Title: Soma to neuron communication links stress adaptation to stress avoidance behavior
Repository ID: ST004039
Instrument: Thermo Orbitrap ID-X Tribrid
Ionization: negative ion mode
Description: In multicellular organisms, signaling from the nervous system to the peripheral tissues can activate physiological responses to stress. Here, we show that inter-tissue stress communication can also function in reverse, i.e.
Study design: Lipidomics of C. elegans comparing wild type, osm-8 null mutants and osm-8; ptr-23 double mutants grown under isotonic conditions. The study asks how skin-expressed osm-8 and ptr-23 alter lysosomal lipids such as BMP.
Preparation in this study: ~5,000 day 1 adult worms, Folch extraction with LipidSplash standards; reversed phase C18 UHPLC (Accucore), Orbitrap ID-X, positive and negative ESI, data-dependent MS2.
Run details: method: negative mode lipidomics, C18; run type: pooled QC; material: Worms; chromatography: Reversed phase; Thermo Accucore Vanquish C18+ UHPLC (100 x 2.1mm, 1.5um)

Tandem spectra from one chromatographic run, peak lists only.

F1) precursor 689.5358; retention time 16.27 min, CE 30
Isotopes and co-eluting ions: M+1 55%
- +++, > 30 %: 586.8138 360.0182 444.4982 89.9911

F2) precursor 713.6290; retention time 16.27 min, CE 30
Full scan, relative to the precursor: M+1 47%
- +++, > 30 %: 267.2330 268.2362 281.2479
- ++, 10–30 %: 255.2326 253.2174
- +, ≤ 10 %: 465.3218 466.3302 267.1960 268.2710 269.2402

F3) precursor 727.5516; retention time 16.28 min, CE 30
- +++, > 30 %: 279.2341 281.2508 269.2452
- ++, 10–30 %: 355.2097 514.5817 672.7332 325.6883 83.9571

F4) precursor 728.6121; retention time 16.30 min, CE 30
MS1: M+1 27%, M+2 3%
- +++, > 30 %: 140.0116 281.2484 279.2329
- ++, 10–30 %: 269.2493 78.9587 81.0666 295.2666
- +, ≤ 10 %: 466.3287 267.2332 464.3175

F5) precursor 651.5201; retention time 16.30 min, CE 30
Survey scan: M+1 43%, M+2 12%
- +++, > 30 %: 99.1898 602.9693 124.7200 124.4991 134.8534 160.8864 78.4372 81.8470

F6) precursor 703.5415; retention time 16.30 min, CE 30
- +++, > 30 %: 269.2486 241.2169 270.2533 255.2337 242.2213 256.2368
- ++, 10–30 %: 257.2411 556.8010

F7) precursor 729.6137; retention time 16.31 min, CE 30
- +++, > 30 %: 140.0117
- ++, 10–30 %: 78.9588 81.0664 281.2481
- +, ≤ 10 %: 267.2328 282.2516 279.2333 269.2485 280.2351 268.2369

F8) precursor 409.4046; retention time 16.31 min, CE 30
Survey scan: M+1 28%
- +++, > 30 %: 409.4051

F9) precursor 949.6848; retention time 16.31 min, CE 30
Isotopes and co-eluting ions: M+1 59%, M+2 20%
- +++, > 30 %: 949.6862
- +, ≤ 10 %: 154.0272 219.9046 755.2354 302.7188

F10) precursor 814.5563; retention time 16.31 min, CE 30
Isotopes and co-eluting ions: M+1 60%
- +++, > 30 %: 269.2480 283.2642
- ++, 10–30 %: 295.2637 311.2981 732.5562 296.2702

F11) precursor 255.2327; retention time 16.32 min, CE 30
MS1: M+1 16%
- +++, > 30 %: 255.2324
- +, ≤ 10 %: 87.0085

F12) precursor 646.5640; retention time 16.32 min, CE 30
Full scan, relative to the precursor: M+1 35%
- +++, > 30 %: 158.7655 100.9339

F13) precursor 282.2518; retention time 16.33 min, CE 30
- +++, > 30 %: 282.2518
- +, ≤ 10 %: 129.9448 67.0030 83.0223

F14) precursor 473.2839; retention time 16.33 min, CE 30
- +++, > 30 %: 473.2826 59.0137
- +, ≤ 10 %: 87.0090 229.9794 56.9985

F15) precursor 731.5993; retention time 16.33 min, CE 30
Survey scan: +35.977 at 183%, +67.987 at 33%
- +++, > 30 %: 269.2487 283.2651 731.5956
- ++, 10–30 %: 241.2178 140.0127 268.2379
- +, ≤ 10 %: 311.2971 267.2314 608.1230 281.2517

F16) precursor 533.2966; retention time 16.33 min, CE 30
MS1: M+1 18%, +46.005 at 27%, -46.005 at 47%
- +++, > 30 %: 97.0659 59.0139 257.0910 292.2436

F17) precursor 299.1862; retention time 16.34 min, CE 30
- +++, > 30 %: 59.0140 299.1893 87.0090 57.0346 173.8229 58.0140 97.0658

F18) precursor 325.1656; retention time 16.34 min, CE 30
- +++, > 30 %: 325.1664 88.9386

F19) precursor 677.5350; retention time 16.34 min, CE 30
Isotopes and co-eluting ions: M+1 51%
- +++, > 30 %: 129.5795 154.8534 161.5295 280.9358

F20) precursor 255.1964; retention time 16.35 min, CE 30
- +++, > 30 %: 255.2324
- ++, 10–30 %: 255.1968
- +, ≤ 10 %: 255.2598 255.1619 255.1235 255.2689

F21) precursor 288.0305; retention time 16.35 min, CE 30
- +++, > 30 %: 59.0138
- ++, 10–30 %: 227.9728
- +, ≤ 10 %: 203.9732 185.9637 228.9806

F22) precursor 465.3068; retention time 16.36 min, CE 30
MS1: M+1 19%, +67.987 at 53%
- +++, > 30 %: 59.0139 405.2903
- ++, 10–30 %: 61.9882 263.8587 317.3666

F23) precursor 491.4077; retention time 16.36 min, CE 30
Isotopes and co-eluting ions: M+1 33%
- +++, > 30 %: 409.4054
- ++, 10–30 %: 491.4082 59.0140
- +, ≤ 10 %: 410.4063 87.0092 97.0659 69.0624 175.8911

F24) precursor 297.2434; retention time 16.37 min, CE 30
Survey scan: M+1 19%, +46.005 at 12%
- +++, > 30 %: 297.2431
- ++, 10–30 %: 297.2806
- +, ≤ 10 %: 297.2021 297.1363

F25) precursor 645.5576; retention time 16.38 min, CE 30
- +++, > 30 %: 105.3547 215.8133 306.3111 307.2524

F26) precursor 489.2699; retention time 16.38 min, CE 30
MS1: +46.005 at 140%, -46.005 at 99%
- +++, > 30 %: 59.0138 87.0088 143.0715 178.0495 72.9728

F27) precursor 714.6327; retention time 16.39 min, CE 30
- +++, > 30 %: 267.2330
- ++, 10–30 %: 281.2497
- +, ≤ 10 %: 268.2364 464.3166 435.6802 301.7371 102.9675

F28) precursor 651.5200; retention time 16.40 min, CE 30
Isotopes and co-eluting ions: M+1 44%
- +++, > 30 %: 353.1074 100.4144 352.6486 154.0108 505.4285 103.6721

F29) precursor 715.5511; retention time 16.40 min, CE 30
- +++, > 30 %: 267.2329
- +, ≤ 10 %: 466.3300 448.3192

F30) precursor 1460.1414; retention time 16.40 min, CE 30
- +++, > 30 %: 267.2329 281.2484 742.5743
- ++, 10–30 %: 282.2525 716.5600 717.5602 743.5809 268.2351
- +, ≤ 10 %: 478.3327 466.3301

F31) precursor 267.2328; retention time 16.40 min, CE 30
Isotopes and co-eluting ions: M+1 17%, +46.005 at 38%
- +++, > 30 %: 267.2328
- +, ≤ 10 %: 72.7564

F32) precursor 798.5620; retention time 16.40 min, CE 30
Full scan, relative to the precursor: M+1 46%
- +++, > 30 %: 267.2328
- ++, 10–30 %: 716.5593 466.3300 281.2487
- +, ≤ 10 %: 268.2350 448.3192 717.5609

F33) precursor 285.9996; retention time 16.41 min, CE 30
- +++, > 30 %: 59.0138
- ++, 10–30 %: 108.1133 77.0638

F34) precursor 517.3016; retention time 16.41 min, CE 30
- +++, > 30 %: 59.0137 85.5695 88.1730 356.2201 67.2445 97.0652

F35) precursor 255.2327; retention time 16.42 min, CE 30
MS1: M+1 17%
- +++, > 30 %: 255.2324
- +, ≤ 10 %: 87.0085

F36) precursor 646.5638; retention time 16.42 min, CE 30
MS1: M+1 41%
- +++, > 30 %: 78.8267 119.5118 214.5905 279.8760

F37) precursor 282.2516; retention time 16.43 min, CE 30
- +++, > 30 %: 282.2516
- +, ≤ 10 %: 61.0980 84.3244 92.8770 96.4964

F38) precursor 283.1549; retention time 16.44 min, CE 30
- +++, > 30 %: 283.1570 57.0345

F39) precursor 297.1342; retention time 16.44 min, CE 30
- +++, > 30 %: 297.2431
- ++, 10–30 %: 297.2802
- +, ≤ 10 %: 297.2031 297.1762

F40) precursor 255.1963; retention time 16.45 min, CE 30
- +++, > 30 %: 255.2325
- +, ≤ 10 %: 255.1968 255.1603 255.2595 255.2688 255.1244

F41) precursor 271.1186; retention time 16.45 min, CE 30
- +++, > 30 %: 271.1224 59.0139
- ++, 10–30 %: 87.0088 227.1298 172.9894

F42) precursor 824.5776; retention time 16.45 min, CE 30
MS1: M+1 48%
- +++, > 30 %: 281.2486 742.5768
- ++, 10–30 %: 293.2483 279.2328
- +, ≤ 10 %: 478.3311 743.5815 281.2091 282.2528 460.3217 480.3445

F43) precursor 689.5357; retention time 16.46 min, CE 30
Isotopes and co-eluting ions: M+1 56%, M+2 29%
- +++, > 30 %: 133.3874 129.5514

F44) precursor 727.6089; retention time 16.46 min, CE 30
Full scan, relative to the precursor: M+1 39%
- +++, > 30 %: 281.2478 279.2342 267.2344
- ++, 10–30 %: 295.2631 280.2369

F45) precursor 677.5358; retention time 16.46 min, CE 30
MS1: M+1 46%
- +++, > 30 %: 604.9177 437.9358 126.9919 99.3196

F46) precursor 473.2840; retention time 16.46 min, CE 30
- +++, > 30 %: 473.2833 59.0139
- ++, 10–30 %: 87.0084
- +, ≤ 10 %: 87.0457 427.2437

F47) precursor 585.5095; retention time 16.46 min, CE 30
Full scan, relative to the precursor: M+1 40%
- +++, > 30 %: 99.3448 167.5551 294.5398 535.2996

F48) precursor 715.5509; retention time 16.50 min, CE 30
- +++, > 30 %: 267.2329
- +, ≤ 10 %: 466.3315 448.3220 267.1951 281.2495

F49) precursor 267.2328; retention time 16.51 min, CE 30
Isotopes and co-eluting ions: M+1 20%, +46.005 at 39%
- +++, > 30 %: 267.2329
- +, ≤ 10 %: 100.5755 50.4096 87.0092 111.2490 77.6740

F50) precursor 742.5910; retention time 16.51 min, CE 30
- +++, > 30 %: 279.2329 281.2485
- +, ≤ 10 %: 480.3458 280.2361 478.3310 293.2488 462.3355 282.2525

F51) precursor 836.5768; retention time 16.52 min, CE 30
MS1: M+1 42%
- +++, > 30 %: 281.2485
- ++, 10–30 %: 754.5753 762.6488
- +, ≤ 10 %: 490.3309 761.6455 282.2530 755.5773 210.9884 766.6475 310.2623

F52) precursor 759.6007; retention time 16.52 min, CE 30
- +++, > 30 %: 281.2486 282.2518 297.2796
- ++, 10–30 %: 295.2642 298.2833 296.2677 168.0432 283.2636 140.0117
- +, ≤ 10 %: 284.2667

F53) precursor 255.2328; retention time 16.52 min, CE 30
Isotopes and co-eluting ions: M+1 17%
- +++, > 30 %: 255.2324
- +, ≤ 10 %: 87.0086

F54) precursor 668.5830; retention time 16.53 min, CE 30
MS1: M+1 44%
- +++, > 30 %: 610.5722
- ++, 10–30 %: 368.3528 380.3531
- +, ≤ 10 %: 609.5662 253.2172 611.5773 325.3115 592.5612 562.5455 366.3379

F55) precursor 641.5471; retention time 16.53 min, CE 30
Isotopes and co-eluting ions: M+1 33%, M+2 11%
- +++, > 30 %: 581.5688 173.0262 476.3683 94.9969 101.9553 572.9977 107.1030

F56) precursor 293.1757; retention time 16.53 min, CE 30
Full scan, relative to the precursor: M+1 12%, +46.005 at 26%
- +++, > 30 %: 193.1606 293.1783 249.1850 221.1559 75.9910

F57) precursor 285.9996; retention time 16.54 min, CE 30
- +++, > 30 %: 59.0138
- ++, 10–30 %: 97.8007 272.4827

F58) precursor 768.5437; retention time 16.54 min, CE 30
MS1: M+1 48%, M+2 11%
- +++, > 30 %: 100.9334 158.9753
- ++, 10–30 %: 307.2642
- +, ≤ 10 %: 159.0659 97.0657 101.0246 159.0303 305.2502 606.5846 101.9340

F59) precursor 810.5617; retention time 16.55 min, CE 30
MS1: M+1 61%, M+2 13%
- +++, > 30 %: 281.2485 282.2520 729.5643
- +, ≤ 10 %: 465.3178 464.3161 730.5743 446.3067 728.5624 140.0125 283.2551

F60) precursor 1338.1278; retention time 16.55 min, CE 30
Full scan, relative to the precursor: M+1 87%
- +++, > 30 %: 281.2484 728.5589
- +, ≤ 10 %: 464.3145 282.2519 729.5645 446.3031

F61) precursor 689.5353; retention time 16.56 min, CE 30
- +++, > 30 %: 78.9191 203.5534 360.9721 76.0465 219.4032

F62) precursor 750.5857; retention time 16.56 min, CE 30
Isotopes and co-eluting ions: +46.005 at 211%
- +++, > 30 %: 141.0168
- ++, 10–30 %: 139.0074
- +, ≤ 10 %: 159.0550 545.8048

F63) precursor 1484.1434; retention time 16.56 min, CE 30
- +++, > 30 %: 281.2488 282.2537
- ++, 10–30 %: 801.6443 729.5629 755.5815 754.5761
- +, ≤ 10 %: 362.9388 491.3297 1214.8075

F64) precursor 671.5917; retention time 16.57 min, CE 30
- +++, > 30 %: 611.5760
- ++, 10–30 %: 610.5711
- +, ≤ 10 %: 381.3571 369.3560 609.5661 368.3505 380.3538 575.5585 612.5781 253.2182

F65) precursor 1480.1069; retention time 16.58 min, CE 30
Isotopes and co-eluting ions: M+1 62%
- +++, > 30 %: 281.2484
- ++, 10–30 %: 282.2516 729.5634 728.5575
- +, ≤ 10 %: 464.3174 465.3189 730.5668 446.2984 365.0799

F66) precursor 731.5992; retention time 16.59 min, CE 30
- +++, > 30 %: 282.2519 283.2549 281.2486
- ++, 10–30 %: 284.2575
- +, ≤ 10 %: 466.3201 121.0292 467.3223 465.3168 448.3107 609.5615

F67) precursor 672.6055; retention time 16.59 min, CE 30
- +++, > 30 %: 612.5782
- ++, 10–30 %: 369.3565 611.5629 381.3608 254.2223

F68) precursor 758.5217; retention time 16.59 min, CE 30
- +++, > 30 %: 281.2485 295.2641 297.2797
- ++, 10–30 %: 283.2645
- +, ≤ 10 %: 267.2327 148.9528 140.0115 282.2511 196.0385 494.3250

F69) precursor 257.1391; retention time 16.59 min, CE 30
- +++, > 30 %: 257.1402 223.7654

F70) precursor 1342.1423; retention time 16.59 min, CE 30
- +++, > 30 %: 281.2485 282.2506 730.5683
- ++, 10–30 %: 283.2567 729.5716 731.5751 728.5469 169.9256 153.0461

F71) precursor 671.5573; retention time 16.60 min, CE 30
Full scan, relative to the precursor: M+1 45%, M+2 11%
- +++, > 30 %: 611.5757
- ++, 10–30 %: 610.5690
- +, ≤ 10 %: 609.5658 381.3562 368.3499 369.3549 380.3535 612.5786 253.2167 325.3139

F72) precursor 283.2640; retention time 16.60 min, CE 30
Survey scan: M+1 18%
- +++, > 30 %: 283.2642
- +, ≤ 10 %: 239.1652

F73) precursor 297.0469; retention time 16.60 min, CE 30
- +++, > 30 %: 297.2436
- ++, 10–30 %: 297.2818 297.0482
- +, ≤ 10 %: 297.2034

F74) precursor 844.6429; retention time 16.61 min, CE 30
- +++, > 30 %: 281.2486 771.6385
- ++, 10–30 %: 730.5782 844.6445
- +, ≤ 10 %: 168.0431 800.6256 282.2537 348.3690

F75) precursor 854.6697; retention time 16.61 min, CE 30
- +++, > 30 %: 245.1046 662.2039 838.2797 371.1098 105.1266 504.0518 816.4613 144.8551 471.9771 534.1989

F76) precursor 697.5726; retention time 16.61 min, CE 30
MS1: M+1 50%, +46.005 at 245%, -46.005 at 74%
- +++, > 30 %: 88.0038 87.0089
- ++, 10–30 %: 89.0245 621.2516

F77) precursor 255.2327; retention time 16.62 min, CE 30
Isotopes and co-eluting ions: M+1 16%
- +++, > 30 %: 255.2325
- +, ≤ 10 %: 87.0087

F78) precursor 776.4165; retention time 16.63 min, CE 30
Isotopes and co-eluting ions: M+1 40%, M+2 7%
- +++, > 30 %: 626.8613 487.9878 419.6798 108.9007

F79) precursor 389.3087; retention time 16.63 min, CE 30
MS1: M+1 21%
- +++, > 30 %: 59.0138
- +, ≤ 10 %: 292.1134 134.1359 175.3682 51.6296

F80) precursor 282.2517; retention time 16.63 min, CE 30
- +++, > 30 %: 282.2515
- +, ≤ 10 %: 96.4369 54.3468 158.5051 79.5359 100.9558 92.8587 74.8351 61.2235

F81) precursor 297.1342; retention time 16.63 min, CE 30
- +++, > 30 %: 59.0137

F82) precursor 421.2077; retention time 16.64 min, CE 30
- +++, > 30 %: 59.0139 97.0664 99.0453 136.1098 55.9457

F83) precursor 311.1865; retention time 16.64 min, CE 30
- +++, > 30 %: 223.2073

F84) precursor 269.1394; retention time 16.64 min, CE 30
- +++, > 30 %: 269.2491 269.2127
- ++, 10–30 %: 269.1751

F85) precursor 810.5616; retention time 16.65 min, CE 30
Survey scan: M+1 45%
- +++, > 30 %: 281.2485
- ++, 10–30 %: 728.5604
- +, ≤ 10 %: 464.3149 282.2518 729.5639 446.3050

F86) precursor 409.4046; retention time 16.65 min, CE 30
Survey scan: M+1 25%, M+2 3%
- +++, > 30 %: 409.4051
- +, ≤ 10 %: 250.3386 82.0749 163.0769 104.2167

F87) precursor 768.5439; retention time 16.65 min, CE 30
- +++, > 30 %: 307.2640 100.9334
- ++, 10–30 %: 158.9752 305.2489
- +, ≤ 10 %: 306.2539 478.3309 308.2694 159.0663 127.0017 460.3240

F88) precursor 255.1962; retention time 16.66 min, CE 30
- +++, > 30 %: 255.1976
- +, ≤ 10 %: 87.0086

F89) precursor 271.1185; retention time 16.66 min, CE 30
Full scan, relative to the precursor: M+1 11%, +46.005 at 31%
- +++, > 30 %: 271.1205 59.0139

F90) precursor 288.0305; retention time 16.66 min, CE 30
- +++, > 30 %: 59.0138
- ++, 10–30 %: 227.9727 203.9732
- +, ≤ 10 %: 228.9814 185.9626

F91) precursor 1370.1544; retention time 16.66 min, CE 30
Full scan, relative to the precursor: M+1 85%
- +++, > 30 %: 281.2485 728.5593
- +, ≤ 10 %: 464.3144 729.5627 282.2516 446.3027

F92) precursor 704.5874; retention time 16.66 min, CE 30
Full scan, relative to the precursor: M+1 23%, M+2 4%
- +++, > 30 %: 255.2337 269.2491 644.6052 643.5939
- ++, 10–30 %: 241.2172 201.8609 609.2164

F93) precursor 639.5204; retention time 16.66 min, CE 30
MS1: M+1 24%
- +++, > 30 %: 355.3215 398.3638 410.3639 309.3163
- ++, 10–30 %: 354.3372 253.2172 241.2173 270.2437 380.3527 622.5783

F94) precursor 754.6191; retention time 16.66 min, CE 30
- +++, > 30 %: 112.9854
- ++, 10–30 %: 281.2491
- +, ≤ 10 %: 145.0508

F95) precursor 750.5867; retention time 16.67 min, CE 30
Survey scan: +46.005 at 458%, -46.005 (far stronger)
- +++, > 30 %: 141.0172 660.4982 303.2343 215.1347 79.9801

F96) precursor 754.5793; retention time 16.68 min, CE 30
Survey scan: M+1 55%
- +++, > 30 %: 112.9854
- +, ≤ 10 %: 281.2480

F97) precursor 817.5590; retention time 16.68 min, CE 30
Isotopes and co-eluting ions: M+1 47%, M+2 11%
- +++, > 30 %: 283.2639 281.2485
- ++, 10–30 %: 817.5615 757.5398
- +, ≤ 10 %: 175.0616 284.2676 152.9957 697.5018 260.3168 767.4718

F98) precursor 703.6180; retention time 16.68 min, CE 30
- +++, > 30 %: 643.5978
- ++, 10–30 %: 642.5950 641.5897
- +, ≤ 10 %: 357.3297 356.3244 412.3732 255.2324 400.3743 399.3656 411.3698

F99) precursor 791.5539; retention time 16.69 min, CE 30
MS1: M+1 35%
- +++, > 30 %: 148.9523 281.2485
- ++, 10–30 %: 728.5565
- +, ≤ 10 %: 141.9612 122.0355 217.2686 445.1955 567.3506

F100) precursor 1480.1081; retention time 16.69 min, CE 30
- +++, > 30 %: 281.2479 728.5647
- ++, 10–30 %: 199.2418 682.8543 235.9410 255.7552 698.6642 212.7869

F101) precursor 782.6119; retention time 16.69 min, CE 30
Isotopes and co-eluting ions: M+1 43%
- +++, > 30 %: 141.0167
- ++, 10–30 %: 640.5899
- +, ≤ 10 %: 307.2645 715.2603 475.4438

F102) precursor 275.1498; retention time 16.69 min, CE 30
- +++, > 30 %: 59.0138 275.1529 102.0332 236.2124

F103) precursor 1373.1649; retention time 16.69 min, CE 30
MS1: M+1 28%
- +++, > 30 %: 281.2481 282.2536 730.5703
- ++, 10–30 %: 283.2557 729.5562 155.9000

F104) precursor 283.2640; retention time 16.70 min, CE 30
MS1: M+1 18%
- +++, > 30 %: 283.2641
- +, ≤ 10 %: 283.1956 283.3468 283.1560

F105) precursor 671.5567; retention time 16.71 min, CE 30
- +++, > 30 %: 517.3946 661.4008 340.6400 159.5788 139.8308

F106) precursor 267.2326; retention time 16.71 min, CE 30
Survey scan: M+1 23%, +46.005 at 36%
- +++, > 30 %: 267.2331
- +, ≤ 10 %: 67.5513

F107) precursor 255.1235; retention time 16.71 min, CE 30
- +++, > 30 %: 87.0091

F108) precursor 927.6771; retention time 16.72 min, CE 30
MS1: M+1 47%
- +++, > 30 %: 141.0168 771.6343
- +, ≤ 10 %: 642.5986 574.9316

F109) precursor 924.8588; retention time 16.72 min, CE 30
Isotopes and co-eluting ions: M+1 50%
- +++, > 30 %: 640.5854 303.2330
- ++, 10–30 %: 339.3288 641.5938 295.2654 355.3233
- +, ≤ 10 %: 281.2513 850.6460 587.5452

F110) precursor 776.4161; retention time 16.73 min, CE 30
- +++, > 30 %: 310.2485 159.3081 175.6480 642.9901

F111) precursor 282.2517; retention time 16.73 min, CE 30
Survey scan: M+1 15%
- +++, > 30 %: 282.2516
- +, ≤ 10 %: 86.4682 127.5234 138.4000 61.1816 260.8954 134.0930

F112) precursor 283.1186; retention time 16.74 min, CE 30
- +++, > 30 %: 144.8548

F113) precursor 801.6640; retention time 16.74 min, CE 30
- +++, > 30 %: 168.0430 100.9334 158.9753
- ++, 10–30 %: 101.9332 159.9764
- +, ≤ 10 %: 89.0729 159.0659 97.0659 359.1038 216.1356

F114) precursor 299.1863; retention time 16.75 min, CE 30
- +++, > 30 %: 59.0138 299.1902 217.0043 87.0087
- ++, 10–30 %: 103.9923

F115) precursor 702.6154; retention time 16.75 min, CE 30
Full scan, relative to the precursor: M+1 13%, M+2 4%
- +++, > 30 %: 255.2329
- ++, 10–30 %: 643.5969
- +, ≤ 10 %: 466.3281 538.8635 430.8835 94.9602 184.0942 141.0600 220.9681 168.1097

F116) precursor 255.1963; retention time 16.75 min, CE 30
- +++, > 30 %: 255.1968
- +, ≤ 10 %: 130.0683

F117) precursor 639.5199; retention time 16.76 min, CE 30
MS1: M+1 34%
- +++, > 30 %: 355.3218 398.3641 410.3652
- ++, 10–30 %: 309.3178 253.2173 241.2173 354.3384 622.5821 579.5530
- +, ≤ 10 %: 380.3547

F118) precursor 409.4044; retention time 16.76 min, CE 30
- +++, > 30 %: 409.4077
- ++, 10–30 %: 91.7063 58.6981 61.9886 157.7475 71.5025 77.2460 144.7908
